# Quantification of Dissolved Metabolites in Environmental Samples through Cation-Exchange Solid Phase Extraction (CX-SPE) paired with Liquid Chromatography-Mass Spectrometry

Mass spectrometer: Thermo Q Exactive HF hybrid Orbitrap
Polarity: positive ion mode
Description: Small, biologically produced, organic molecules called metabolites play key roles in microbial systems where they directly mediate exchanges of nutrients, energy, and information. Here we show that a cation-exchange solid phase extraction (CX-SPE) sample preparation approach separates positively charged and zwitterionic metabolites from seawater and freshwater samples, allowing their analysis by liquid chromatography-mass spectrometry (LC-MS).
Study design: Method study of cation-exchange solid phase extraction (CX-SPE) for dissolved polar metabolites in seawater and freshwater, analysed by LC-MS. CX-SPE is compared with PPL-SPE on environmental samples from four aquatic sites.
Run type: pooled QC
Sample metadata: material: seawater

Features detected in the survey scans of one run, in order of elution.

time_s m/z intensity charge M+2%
1107 61.042 3.5e4 - -
1110 198.149 1.5e4 - -
1115 212.033 7.5e4 - -
1116 183.102 1.5e4 - -
1117 296.045 1.6e4 - -
1119 224.100 1.5e4 - -
1123 152.048 1.5e4 - -
1128 120.081 1.7e4 - -
1129 112.062 3.8e4 - -
1129 120.056 2.6e4 - -
1129 108.045 1.9e4 - -
1129 70.041 1.5e4 - -
1131 97.051 2.0e4 - -
1131 216.096 1.7e4 - -
1132 166.975 4.5e4 - -
1133 84.081 1.5e4 - -
1135 212.075 4.0e4 - -
1136 199.170 1.4e4 - -
1137 147.113 2.0e4 - -
1139 278.904 3.4e4 - -
1139 102.014 1.4e4 - -
1140 236.999 1.9e4 - -
1144 83.086 1.4e4 - -
1145 340.042 1.4e4 - -
1149 198.001 2.9e4 - -
1165 87.092 9.2e4 - -
1165 157.086 1.5e4 - -
1165 141.066 1.4e4 - -
1166 221.017 1.5e4 - -
1166 213.094 1.5e4 - -
1167 82.946 2.1e4 - -
1167 265.104 1.4e4 - -
1169 296.053 4.4e4 - -
1178 120.941 1.7e4 - -
1179 156.139 1.4e4 - -
1180 134.064 1.4e4 - -
1186 175.119 1.0e5 - -
1188 154.123 1.5e4 - -
1192 193.095 1.5e4 - -
1195 103.956 1.5e4 - -
